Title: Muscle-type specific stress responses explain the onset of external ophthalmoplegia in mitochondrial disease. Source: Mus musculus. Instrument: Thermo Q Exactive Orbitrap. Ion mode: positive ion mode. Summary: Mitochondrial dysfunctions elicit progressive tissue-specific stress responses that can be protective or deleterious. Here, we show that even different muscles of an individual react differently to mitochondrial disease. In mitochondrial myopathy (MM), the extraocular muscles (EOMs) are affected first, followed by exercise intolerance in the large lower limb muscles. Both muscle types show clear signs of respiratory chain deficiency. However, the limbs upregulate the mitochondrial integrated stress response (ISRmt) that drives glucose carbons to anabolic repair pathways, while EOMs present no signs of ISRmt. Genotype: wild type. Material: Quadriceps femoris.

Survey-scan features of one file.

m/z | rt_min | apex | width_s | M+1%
74.096 | 11.97 | 6.7e6 | 8 | -
132.077 | 12.01 | 8.0e6 | 15 | -
74.097 | 12.01 | 7.7e6 | 6 | -
305.098 | 12.13 | 1.4e7 | 9 | 12
350.156 | 12.13 | 6.2e6 | 9 | 14
74.097 | 12.17 | 4.1e6 | 6 | -
156.077 | 12.21 | 9.0e6 | 14 | -
176.165 | 12.21 | 5.5e6 | 5 | -
176.165 | 12.35 | 2.6e7 | 12 | 9
156.077 | 12.35 | 8.2e6 | 15 | -
74.096 | 12.35 | 6.3e6 | 12 | -
132.077 | 12.35 | 5.5e6 | 17 | -
74.096 | 12.45 | 8.0e6 | 18 | -
114.066 | 12.45 | 3.5e6 | 29 | -
74.096 | 12.47 | 6.3e6 | 4 | -
126.103 | 12.49 | 5.5e6 | 7 | -
156.077 | 12.61 | 6.7e6 | 8 | -
338.031 | 12.63 | 1.8e7 | 9 | 7
126.103 | 12.63 | 9.3e6 | 15 | 7
118.086 | 12.70 | 2.9e6 | 29 | -
74.096 | 12.84 | 7.2e6 | 18 | -
156.077 | 13.08 | 3.7e6 | 6 | -
74.096 | 13.14 | 7.8e6 | 5 | -
203.150 | 13.24 | 8.9e6 | 12 | 9
156.077 | 13.24 | 3.9e6 | 11 | -
74.097 | 13.26 | 6.9e6 | 5 | -
114.066 | 13.28 | 3.0e6 | 18 | -
74.096 | 13.30 | 9.2e6 | 5 | -
104.107 | 13.40 | 3.1e6 | 5 | -
104.107 | 13.44 | 8.9e6 | 4 | 15
62.060 | 13.54 | 3.1e6 | 6 | 3
105.110 | 13.58 | 3.5e6 | 6 | -
74.096 | 13.62 | 1.2e7 | 20 | -
114.066 | 13.62 | 3.2e6 | 12 | -
62.060 | 13.66 | 4.0e6 | 11 | -
189.160 | 13.70 | 1.7e7 | 8 | 9
104.107 | 13.74 | 2.1e8 | 12 | 5
114.066 | 13.74 | 3.7e6 | 9 | -
104.107 | 13.79 | 1.4e8 | 5 | -
74.096 | 13.79 | 8.7e6 | 14 | -
74.096 | 13.83 | 8.7e6 | 4 | -
118.086 | 13.83 | 3.0e6 | 37 | -
357.250 | 13.91 | 1.3e7 | 14 | 16
133.097 | 13.91 | 5.2e6 | 7 | 5
179.128 | 13.93 | 9.7e6 | 12 | 17
74.096 | 14.03 | 6.8e6 | 7 | -
74.096 | 14.17 | 7.4e6 | 11 | -
74.097 | 14.27 | 7.8e6 | 6 | -
74.096 | 14.33 | 9.4e6 | 6 | -
114.066 | 14.33 | 3.2e6 | 25 | -
74.097 | 14.47 | 7.1e6 | 10 | -
74.096 | 14.63 | 8.8e6 | 18 | -
114.066 | 14.81 | 3.2e6 | 15 | -
118.086 | 14.81 | 3.0e6 | 47 | -
74.097 | 14.83 | 7.8e6 | 5 | -
112.087 | 14.91 | 6.1e6 | 13 | -
246.181 | 14.95 | 4.1e7 | 13 | 12
147.113 | 15.05 | 4.8e7 | 14 | 5
130.086 | 15.05 | 1.6e7 | 14 | 7
74.096 | 15.05 | 9.7e6 | 6 | -
112.087 | 15.05 | 8.4e6 | 27 | 5
191.103 | 15.05 | 3.9e6 | 14 | 7
114.066 | 15.05 | 3.3e6 | 15 | -
148.116 | 15.05 | 2.9e6 | 11 | 5
118.086 | 15.05 | 2.9e6 | 17 | -
74.096 | 15.20 | 8.7e6 | 7 | -
74.096 | 15.28 | 8.7e6 | 6 | -
74.096 | 15.32 | 7.5e6 | 6 | -
74.096 | 15.54 | 9.5e6 | 9 | -
175.119 | 15.70 | 1.0e8 | 15 | 6
74.096 | 15.70 | 9.7e6 | 12 | -
219.109 | 15.70 | 3.0e6 | 12 | 8
118.086 | 15.72 | 3.3e6 | 19 | -
114.066 | 15.84 | 3.8e6 | 49 | -
74.096 | 15.91 | 7.0e6 | 5 | -
74.096 | 15.97 | 9.3e6 | 8 | -
74.097 | 16.01 | 8.6e6 | 5 | -
118.086 | 16.03 | 2.9e6 | 15 | -
74.096 | 16.11 | 9.4e6 | 11 | -
74.096 | 16.31 | 9.4e6 | 11 | -
74.096 | 16.45 | 9.0e6 | 6 | -
74.096 | 16.53 | 1.1e7 | 8 | 0
74.096 | 16.63 | 8.5e6 | 13 | -
74.096 | 16.77 | 9.0e6 | 10 | -
114.066 | 16.87 | 3.4e6 | 43 | -
74.096 | 16.89 | 9.7e6 | 7 | 4
74.096 | 16.97 | 9.2e6 | 6 | -
194.085 | 17.15 | 3.1e6 | 152 | -
74.097 | 17.17 | 5.5e6 | 8 | -
74.096 | 17.37 | 1.3e7 | 12 | -
114.066 | 17.37 | 4.2e6 | 31 | -
118.086 | 17.37 | 3.5e6 | 83 | -
74.096 | 17.73 | 9.6e6 | 6 | -
74.097 | 17.89 | 8.8e6 | 5 | -
114.066 | 18.01 | 3.1e6 | 5 | -
114.066 | 18.15 | 3.3e6 | 10 | -
74.096 | 18.17 | 1.1e7 | 13 | -
74.096 | 18.37 | 7.4e6 | 5 | -
114.066 | 18.49 | 3.0e6 | 19 | -
74.096 | 18.51 | 9.3e6 | 11 | -
74.097 | 18.59 | 8.3e6 | 5 | -
114.066 | 18.61 | 3.4e6 | 19 | -
74.096 | 18.63 | 1.1e7 | 10 | -
74.096 | 18.89 | 9.2e6 | 10 | -
114.066 | 18.91 | 3.2e6 | 8 | -
74.096 | 18.99 | 9.1e6 | 4 | -
74.096 | 19.07 | 1.1e7 | 11 | -
114.066 | 19.07 | 3.3e6 | 14 | -
74.096 | 19.19 | 8.8e6 | 5 | -
74.096 | 19.31 | 1.3e7 | 10 | -
114.066 | 19.31 | 4.8e6 | 7 | -
118.086 | 19.31 | 3.5e6 | 24 | -
74.096 | 19.37 | 9.0e6 | 6 | -
74.096 | 19.65 | 8.8e6 | 4 | -
74.096 | 19.71 | 8.9e6 | 4 | -
74.096 | 19.75 | 9.5e6 | 12 | -
74.096 | 20.15 | 9.9e6 | 5 | -
114.066 | 20.15 | 4.0e6 | 17 | -
59.061 | 20.19 | 3.5e6 | 7 | -
59.061 | 20.25 | 4.9e6 | 5 | -
59.061 | 20.33 | 9.0e6 | 8 | -
59.061 | 20.42 | 9.4e6 | 6 | -
74.096 | 20.44 | 1.1e7 | 7 | -
114.066 | 20.44 | 3.0e6 | 8 | -
59.061 | 20.48 | 1.2e7 | 8 | -
74.096 | 20.52 | 8.9e6 | 5 | -
59.061 | 20.56 | 1.2e7 | 10 | 3
74.096 | 20.56 | 9.3e6 | 13 | -
114.066 | 20.60 | 3.2e6 | 20 | -
74.097 | 20.76 | 3.8e6 | 7 | -
83.060 | 20.92 | 3.4e6 | 8 | -
114.066 | 20.92 | 3.2e6 | 6 | -
74.096 | 20.94 | 4.7e6 | 17 | -
114.066 | 21.06 | 3.2e6 | 14 | -
74.097 | 21.18 | 3.3e6 | 5 | -
74.096 | 21.22 | 3.5e6 | 13 | -
83.060 | 21.28 | 3.8e6 | 17 | -
114.066 | 21.28 | 3.1e6 | 13 | -
83.060 | 21.46 | 3.3e6 | 5 | -
83.060 | 21.52 | 3.5e6 | 12 | -
74.097 | 21.54 | 3.0e6 | 6 | -
114.066 | 21.58 | 2.9e6 | 10 | -
83.060 | 21.66 | 3.1e6 | 6 | -
83.060 | 21.70 | 4.1e6 | 10 | -
74.096 | 21.70 | 3.5e6 | 31 | -
83.060 | 21.82 | 2.9e6 | 8 | -
59.061 | 21.87 | 2.9e6 | 7 | -
83.060 | 21.89 | 4.4e6 | 19 | -
83.060 | 22.19 | 3.5e6 | 5 | -
83.060 | 22.25 | 4.7e6 | 8 | -
83.060 | 22.67 | 4.0e6 | 6 | -
74.096 | 22.69 | 2.9e6 | 20 | -
83.060 | 23.07 | 3.8e6 | 6 | -
83.060 | 23.41 | 4.2e6 | 29 | -
